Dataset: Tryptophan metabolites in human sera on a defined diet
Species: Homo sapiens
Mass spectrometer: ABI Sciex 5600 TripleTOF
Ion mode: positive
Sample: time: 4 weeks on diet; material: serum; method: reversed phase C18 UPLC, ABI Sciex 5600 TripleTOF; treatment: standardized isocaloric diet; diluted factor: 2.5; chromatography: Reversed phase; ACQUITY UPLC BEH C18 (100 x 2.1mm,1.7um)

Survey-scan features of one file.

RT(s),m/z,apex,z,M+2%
966,151.162,1.6e2,-,-
966,161.147,1.2e2,-,-
966,355.150,7.5e1,-,-
966,127.122,5.3e1,-,-
968,478.384,5.2e2,-,-
968,429.422,4.0e2,-,-
968,310.345,3.7e2,-,-
968,441.347,3.4e2,1,-
968,335.163,2.9e2,-,-
968,429.309,2.8e2,-,-
968,391.379,2.7e2,-,-
968,417.336,2.4e2,-,-
968,300.177,2.1e2,-,-
968,487.353,2.0e2,-,-
968,205.106,1.5e2,-,-
968,321.275,1.5e2,-,-
968,384.870,1.3e2,-,-
968,168.154,1.1e2,-,-
968,220.204,8.4e1,-,-
968,394.339,8.1e1,-,-
968,339.329,8.1e1,-,-
968,371.143,7.9e1,-,-
968,291.263,6.6e1,-,-
968,133.113,6.6e1,-,-
968,251.152,6.0e1,-,-
968,352.331,5.3e1,-,-
968,237.135,4.5e1,-,-
971,397.880,2.4e2,-,-
971,493.372,2.0e2,-,-
971,311.182,6.4e1,-,-
973,255.224,6.8e2,-,-
973,379.326,3.8e2,-,-
973,385.378,2.0e2,-,-
973,399.312,2.0e2,-,-
973,465.406,1.8e2,-,-
973,447.399,1.8e2,-,-
973,395.409,1.5e2,-,-
973,416.829,1.2e2,-,-
973,431.402,1.0e2,-,-
973,355.829,9.9e1,-,-
